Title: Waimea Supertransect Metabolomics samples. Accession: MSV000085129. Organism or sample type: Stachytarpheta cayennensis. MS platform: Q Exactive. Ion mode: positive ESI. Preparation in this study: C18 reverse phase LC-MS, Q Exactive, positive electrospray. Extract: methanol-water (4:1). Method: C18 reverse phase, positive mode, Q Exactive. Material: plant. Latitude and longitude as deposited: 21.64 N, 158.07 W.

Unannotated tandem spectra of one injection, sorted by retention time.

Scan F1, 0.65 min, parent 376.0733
239.0256|100%, 138.0549|55%, 94.0655|27%

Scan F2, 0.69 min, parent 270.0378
198.0168|100%, 270.0380|22%, 170.9696|22%, 152.9591|11%

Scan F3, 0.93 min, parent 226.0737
226.0741|100%, 154.0531|24%, 181.0718|17%, 181.0528|8%, 163.0419|3%, 143.9966|2%, 84.9603|2%, 162.0071|2%, 90.9770|2%, 117.9796|1%, 114.9563|1%, 143.9586|1%, 117.0781|1%, 161.9704|1%, 115.9642|1%, 123.0918|1%, 208.0972|1%, 203.0228|1%

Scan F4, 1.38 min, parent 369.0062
241.0015|100%, 225.0067|96%, 304.9634|85%, 322.9740|72%, 259.0121|71%, 206.9961|51%, 243.0176|41%, 194.9961|28%, 222.9910|17%, 213.0069|16%, 197.0119|16%, 179.0025|9%, 215.0242|8%, 176.9862|6%, 286.9532|4%, 172.9435|4%

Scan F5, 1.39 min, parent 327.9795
225.0067|100%, 241.0014|81%, 259.0122|51%, 206.9964|40%, 243.0177|37%, 304.9636|32%, 194.9968|29%, 213.0074|24%, 322.9737|24%, 222.9918|16%, 197.0120|14%, 215.0233|11%, 176.9868|10%, 209.0361|7%, 301.9403|7%, 179.0004|7%, 193.2403|6%, 309.3573|6%, 132.0803|6%, 127.0454|5%

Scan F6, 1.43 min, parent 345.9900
225.0067|100%, 241.0016|93%, 304.9635|68%, 322.9741|57%, 206.9962|54%, 259.0121|53%, 243.0175|45%, 194.9963|28%, 222.9912|17%, 213.0067|16%, 197.0119|12%, 215.0223|11%, 176.9860|6%, 179.0016|6%, 327.9814|4%

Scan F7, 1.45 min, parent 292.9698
213.0131|100%, 195.0026|23%, 292.9697|12%

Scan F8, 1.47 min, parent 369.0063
241.0014|100%, 225.0067|97%, 304.9634|79%, 322.9738|64%, 259.0121|62%, 206.9962|52%, 243.0175|44%, 194.9965|26%, 222.9910|19%, 213.0067|18%, 197.0119|18%, 176.9860|9%, 215.0221|9%, 327.9804|6%, 179.0010|5%

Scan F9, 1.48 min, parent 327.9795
225.0069|100%, 241.0017|78%, 259.0123|43%, 206.9960|36%, 243.0168|34%, 194.9962|29%, 304.9632|26%, 213.0068|25%, 322.9734|22%, 197.0123|15%, 215.0226|13%, 222.9918|11%, 176.9857|7%, 179.0017|7%, 180.9809|5%, 276.9665|4%, 270.0696|4%

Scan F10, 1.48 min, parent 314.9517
314.9516|100%, 234.9949|55%, 148.9254|44%, 164.9202|35%, 168.0156|15%, 250.9922|9%, 250.9014|9%, 270.7101|6%, 251.1375|5%, 200.8863|5%, 77.9696|4%

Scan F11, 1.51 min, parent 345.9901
225.0066|100%, 241.0014|90%, 304.9630|75%, 322.9742|64%, 259.0122|61%, 243.0171|45%, 206.9960|43%, 194.9961|24%, 222.9913|19%, 213.0065|17%, 197.0116|15%, 215.0216|12%, 179.0015|8%, 176.9857|6%, 201.1236|5%, 286.9526|4%, 183.1129|4%

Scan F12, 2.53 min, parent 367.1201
280.0511|100%, 293.0826|70%, 367.1208|13%, 191.9966|8%, 323.1303|8%, 192.0566|7%, 120.0809|7%, 264.0564|6%, 90.9772|5%, 308.1057|5%

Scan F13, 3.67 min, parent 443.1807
443.1802|100%, 407.2033|74%, 265.1408|34%, 389.1938|20%, 251.1261|13%, 223.0946|12%, 130.0499|8%, 298.3444|8%, 355.3171|6%

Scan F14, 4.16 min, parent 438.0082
154.0531|100%, 438.0082|33%, 131.0855|17%, 167.0621|14%, 152.0376|5%

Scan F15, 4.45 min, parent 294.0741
294.0742|100%, 184.8889|10%, 81.0703|5%, 155.9587|5%, 107.0855|4%, 95.0485|4%, 90.9974|4%, 86.9817|4%

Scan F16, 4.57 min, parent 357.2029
357.2029|100%, 220.9345|12%, 90.9771|11%, 288.9212|4%, 91.0579|2%, 287.8833|1%, 93.0702|1%, 221.7493|1%, 244.8494|1%

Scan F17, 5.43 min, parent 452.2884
452.2888|100%, 434.2771|59%, 391.2729|12%, 302.2188|6%, 376.1316|6%, 308.1378|5%, 224.0914|5%

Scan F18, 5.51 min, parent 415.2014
269.1509|100%, 119.0857|65%, 383.1834|14%, 415.2056|13%, 328.1649|7%, 268.1430|5%, 345.1679|4%, 357.1678|4%, 355.1890|4%, 397.1996|4%

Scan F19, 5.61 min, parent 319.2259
143.0854|100%, 105.0702|77%, 301.2157|71%, 145.1010|64%, 119.0855|58%, 131.0854|54%, 319.2240|52%, 81.0704|52%, 95.0859|52%, 93.0702|50%, 91.0546|50%, 161.0959|48%, 157.1011|47%, 171.1168|40%, 107.0858|38%, 133.1010|37%, 283.2047|36%, 109.1014|31%, 147.0802|30%, 159.1164|29%, 199.1479|29%, 121.1012|28%

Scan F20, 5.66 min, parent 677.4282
389.1933|100%, 515.3177|61%, 407.2036|41%, 291.1191|35%, 233.1139|18%, 579.3500|13%, 311.2188|11%, 521.3484|10%, 371.1841|9%, 389.2420|8%, 207.0638|7%, 391.2123|7%, 293.2076|6%, 91.9474|5%, 495.2929|5%, 539.8713|5%, 215.1647|4%, 309.1293|4%, 135.0418|4%, 345.0240|4%, 526.4563|4%, 226.9899|4%

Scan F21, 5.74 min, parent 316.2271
316.2253|100%, 131.0855|21%, 109.1015|17%, 105.0703|16%, 81.0704|15%, 143.0853|13%, 135.1167|12%, 95.0860|12%, 225.1273|11%, 107.0854|10%, 197.1323|9%, 93.0703|9%, 147.0803|9%, 145.1013|9%, 298.2159|7%, 157.1013|7%, 299.2008|6%, 253.1953|6%, 149.0596|6%, 207.1166|6%, 121.1011|6%, 79.0547|6%

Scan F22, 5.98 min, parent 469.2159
401.2291|100%, 383.2193|99%, 382.2997|14%, 328.2942|14%, 355.1657|9%, 333.2024|8%, 369.2052|7%, 407.2926|7%, 466.5054|6%, 76.0861|6%, 101.0288|6%

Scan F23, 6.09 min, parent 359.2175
313.2106|100%, 359.2171|97%, 318.2395|49%, 341.2071|6%, 197.9311|4%

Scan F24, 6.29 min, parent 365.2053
365.2075|100%, 347.2588|20%, 347.1975|11%, 81.0708|8%, 319.7487|6%, 105.0426|5%, 206.8839|5%, 79.0549|5%

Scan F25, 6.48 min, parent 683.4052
287.1954|100%, 333.2010|76%, 683.4089|55%, 665.4000|24%, 211.0709|20%, 213.0493|17%, 395.1795|12%, 315.1902|12%, 297.1073|10%, 279.0964|5%, 377.1710|5%

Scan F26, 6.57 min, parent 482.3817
395.3128|100%, 379.3179|30%, 482.3808|27%, 104.1074|14%, 337.2992|5%

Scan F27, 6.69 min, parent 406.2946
223.0635|100%, 225.0428|86%, 299.0609|68%, 149.0449|49%, 167.0555|41%, 281.0514|23%, 227.0219|22%, 297.0825|9%, 199.1488|9%, 255.2100|8%, 201.1639|7%, 173.1339|7%, 406.2972|6%, 257.2273|6%, 283.0303|6%, 341.8378|6%, 113.9200|6%, 319.3192|6%, 289.7777|5%, 280.9888|5%

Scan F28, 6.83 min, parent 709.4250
313.2109|100%, 709.4248|59%, 359.2164|42%, 691.4131|24%, 211.0708|20%, 395.1806|10%, 213.0504|9%, 341.2052|8%, 532.3221|7%, 257.9785|6%, 125.9648|6%

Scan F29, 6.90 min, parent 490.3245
490.3248|100%, 100.1123|24%, 415.2907|12%, 467.7184|4%, 455.9139|3%, 231.9546|3%, 442.5398|3%

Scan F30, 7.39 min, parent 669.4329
357.2035|100%, 669.4315|56%, 335.2193|25%, 375.2138|12%, 259.1321|12%, 196.1983|7%, 309.2163|7%

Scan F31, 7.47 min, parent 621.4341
333.2032|100%, 621.4329|97%, 311.2183|23%, 233.1145|19%, 351.2152|14%, 414.7530|7%, 315.1935|6%, 339.2034|6%, 445.3609|6%, 310.3591|5%, 406.7248|5%

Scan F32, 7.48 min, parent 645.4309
287.1955|100%, 645.4317|77%, 333.2013|69%, 357.2006|21%, 315.1914|12%, 627.4208|12%, 257.1122|10%

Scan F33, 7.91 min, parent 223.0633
140.9619|100%, 223.0637|98%, 209.0125|66%, 112.9671|62%, 96.9724|28%, 158.9724|22%, 89.9856|12%

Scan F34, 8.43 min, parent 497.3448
307.1873|100%, 323.2181|56%, 497.3486|19%, 83.0608|16%, 349.2110|10%, 465.3189|9%, 90.9770|9%, 433.2926|6%, 246.7748|5%, 146.1713|5%, 441.0343|5%, 207.2033|4%

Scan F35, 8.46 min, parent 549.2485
549.2489|100%, 521.2549|23%, 188.8250|7%, 96.9042|7%, 164.8518|6%, 124.9822|6%, 164.1532|6%

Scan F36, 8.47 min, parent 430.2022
430.2013|100%, 278.0456|17%, 90.9772|13%, 326.2476|12%, 226.9521|8%, 398.2707|8%, 158.9639|7%, 157.1014|7%, 117.0704|7%, 143.0756|5%

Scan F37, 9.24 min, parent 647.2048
647.2057|100%, 566.2890|40%, 493.2598|36%, 421.2415|12%, 449.2713|11%, 507.2741|11%, 479.2426|8%, 503.8161|8%, 388.4224|7%, 567.2593|7%, 79.8705|6%

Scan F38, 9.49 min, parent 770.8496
226.9512|100%, 158.9641|68%, 90.9772|47%, 362.9254|9%, 175.8363|5%, 694.1990|5%, 388.0663|4%

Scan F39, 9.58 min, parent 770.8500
226.9513|100%, 158.9640|67%, 90.9771|52%, 362.9265|15%, 430.9130|7%

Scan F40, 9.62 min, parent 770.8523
226.9513|100%, 158.9640|71%, 90.9771|60%, 362.9266|14%, 430.9135|5%

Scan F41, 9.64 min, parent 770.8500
226.9512|100%, 158.9639|76%, 90.9771|62%, 362.9258|16%, 430.9139|7%

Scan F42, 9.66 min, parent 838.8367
226.9512|100%, 158.9639|65%, 90.9770|45%, 362.9252|17%, 430.9134|10%, 226.9285|5%

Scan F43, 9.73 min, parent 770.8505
226.9512|100%, 158.9640|69%, 90.9771|57%, 362.9263|11%, 430.9133|5%

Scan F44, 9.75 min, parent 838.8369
226.9512|100%, 158.9640|65%, 90.9771|55%, 362.9250|18%, 430.9132|8%

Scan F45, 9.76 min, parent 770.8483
226.9512|100%, 158.9639|69%, 90.9771|53%, 362.9264|12%, 430.9134|5%

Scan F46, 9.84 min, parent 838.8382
226.9512|100%, 158.9639|67%, 90.9770|48%, 362.9259|16%, 430.9152|10%

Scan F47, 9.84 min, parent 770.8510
226.9512|100%, 158.9640|60%, 90.9771|54%, 362.9258|12%, 430.9144|4%

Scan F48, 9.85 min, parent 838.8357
226.9512|100%, 158.9639|72%, 90.9771|54%, 362.9259|20%, 430.9138|11%

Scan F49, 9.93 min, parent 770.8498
226.9512|100%, 158.9640|66%, 90.9770|56%, 362.9259|10%, 430.9118|5%

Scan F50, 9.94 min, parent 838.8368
226.9515|100%, 158.9640|72%, 90.9771|50%, 362.9264|18%, 430.9114|10%

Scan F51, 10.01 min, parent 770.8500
226.9514|100%, 158.9641|69%, 90.9771|56%, 362.9276|11%

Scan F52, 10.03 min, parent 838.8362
226.9513|100%, 158.9640|70%, 90.9771|48%, 362.9249|15%, 430.9110|10%

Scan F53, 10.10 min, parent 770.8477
226.9514|100%, 158.9640|73%, 90.9771|51%, 362.9265|12%, 430.9142|7%

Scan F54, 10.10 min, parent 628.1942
355.0695|100%, 285.0094|56%, 223.0635|51%, 299.0613|33%, 225.0427|32%, 371.1007|19%, 268.9781|16%, 359.0279|16%, 91.0578|15%, 149.0448|13%, 281.0509|13%, 227.0220|7%, 167.0553|7%, 429.0885|7%, 341.0172|5%, 297.0828|4%

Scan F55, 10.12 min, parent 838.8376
226.9513|100%, 158.9640|63%, 90.9771|45%, 362.9259|18%, 430.9100|9%

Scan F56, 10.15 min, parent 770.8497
226.9513|100%, 158.9640|60%, 90.9771|57%, 362.9254|12%, 430.9156|5%

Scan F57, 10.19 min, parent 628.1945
355.0695|100%, 285.0093|61%, 223.0636|56%, 299.0607|37%, 225.0429|32%, 91.0578|25%, 371.1004|18%, 268.9787|18%, 359.0284|15%, 281.0509|11%, 149.0451|10%, 227.0222|10%, 341.0173|7%, 429.0873|6%, 297.0822|5%, 114.0736|5%

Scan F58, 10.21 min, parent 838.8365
226.9513|100%, 158.9639|64%, 90.9771|46%, 362.9260|16%, 430.9142|10%, 294.9383|4%

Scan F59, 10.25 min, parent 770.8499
226.9512|100%, 158.9640|68%, 90.9771|55%, 362.9257|17%, 430.9168|6%

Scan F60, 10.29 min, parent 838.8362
226.9513|100%, 158.9640|55%, 90.9772|45%, 362.9266|17%, 430.9104|10%
